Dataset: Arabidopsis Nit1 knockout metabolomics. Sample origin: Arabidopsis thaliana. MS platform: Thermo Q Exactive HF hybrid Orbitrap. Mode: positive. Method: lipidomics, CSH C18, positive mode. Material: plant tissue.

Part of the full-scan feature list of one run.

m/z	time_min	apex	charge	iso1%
324.2174	9.44	1.1e6	-	-
644.5990	9.44	7.9e5	1	60
216.9231	9.44	6.5e5	-	-
613.5716	9.45	5.6e5	1	49
214.1019	9.48	1.4e6	-	-
317.1154	9.49	5.4e5	-	-
160.0760	9.49	1.1e6	1	11
226.9517	9.51	9.0e5	-	-
836.7293	9.51	7.5e5	1	54
743.6483	9.54	1.1e6	1	55
994.8599	9.54	8.3e5	-	-
889.5485	9.54	5.7e5	2	139
704.7081	9.54	3.5e6	1	55
483.4931	9.54	9.5e5	1	30
387.3992	9.54	8.8e5	1	36
415.4307	9.54	5.9e5	1	40
393.3522	9.54	5.0e5	-	-
688.6061	9.55	5.0e5	1	53
896.7886	9.56	2.7e6	1	67
725.7292	9.56	1.7e6	1	14
279.1527	9.56	8.1e5	-	-
642.6197	9.56	6.6e5	1	36
180.6763	9.56	6.5e5	-	-
327.3050	9.56	5.8e5	1	17
1068.3509	9.57	2.7e6	1	94
966.8635	9.57	5.7e5	1	78
217.1953	9.57	4.9e5	-	-
369.3523	9.57	6.1e5	1	32
981.8064	9.57	6.0e5	1	72
704.6360	9.57	5.2e5	1	53
1016.8453	9.58	4.5e6	1	81
1022.8035	9.58	1.6e6	-	-
780.6672	9.58	1.1e6	1	51
749.6245	9.58	7.8e5	-	-
969.8051	9.58	5.6e5	-	-
772.6979	9.60	2.7e6	1	59
1021.8001	9.60	2.0e6	-	-
477.4464	9.60	2.0e6	1	35
777.6533	9.60	8.0e5	1	62
676.6042	9.61	1.8e6	1	54
381.3521	9.61	1.2e6	1	26
682.5630	9.61	8.1e5	-	-
1023.8071	9.61	7.2e5	1	28
133.5902	9.63	1.0e6	3	33
681.5597	9.64	1.4e6	-	-
133.7014	9.64	8.2e5	3	20
133.8123	9.64	6.1e5	-	-
413.2668	9.64	2.7e6	1	23
812.6391	9.64	1.9e6	1	50
795.6124	9.64	1.6e6	1	68
720.7035	9.64	9.8e5	1	52
817.5945	9.64	8.0e5	1	55
896.6761	9.64	6.7e5	1	57
383.3315	9.64	6.2e5	1	26
1036.8711	9.64	5.6e5	-	-
1041.8262	9.67	5.5e5	1	72
658.6145	9.67	8.4e5	1	51
687.6066	9.67	5.9e5	1	49
611.5564	9.68	6.1e5	-	-
901.7270	9.69	3.3e6	1	69
875.7113	9.70	3.7e6	1	65
1000.8189	9.70	1.2e6	-	-
994.8601	9.70	2.6e6	1	78
679.6191	9.71	1.3e6	1	51
999.8154	9.73	1.7e6	-	-
704.6354	9.73	1.0e6	1	45
964.8503	9.73	8.5e5	1	77
1001.8228	9.73	4.9e5	1	43
323.1971	9.74	5.1e5	-	-
709.5906	9.75	6.2e5	1	52
812.7293	9.76	6.6e5	1	65
367.3364	9.77	7.3e5	-	-
922.7874	9.79	6.2e5	-	-
279.1455	9.81	4.9e5	-	-
682.6512	9.82	5.0e6	1	56
209.0812	9.82	1.5e6	1	11
191.0706	9.82	1.3e6	1	7
708.6664	9.82	6.3e5	1	69
898.7775	9.82	4.9e5	-	-
338.3422	9.82	4.8e5	-	-
817.7600	9.82	3.3e6	1	72
673.5932	9.82	2.5e6	1	48
676.6042	9.82	1.3e6	1	44
381.3521	9.82	7.4e5	1	32
966.8267	9.82	6.2e5	1	65
681.5596	9.82	5.8e5	1	56
857.7524	9.83	4.0e6	1	66
855.8070	9.83	2.6e6	-	-
835.7902	9.83	1.0e6	-	-
279.1528	9.83	8.0e5	-	-
213.1953	9.85	5.6e5	2	21
834.7864	9.86	1.5e6	-	-
856.8099	9.86	6.2e5	-	-
826.7452	9.86	5.3e5	1	60
684.6576	9.88	6.8e5	1	15
812.7294	9.89	4.6e6	1	62
545.5091	9.89	2.3e6	1	48
687.6075	9.89	1.4e6	1	60
257.2267	9.89	1.1e6	1	20
817.6867	9.89	9.2e5	1	77
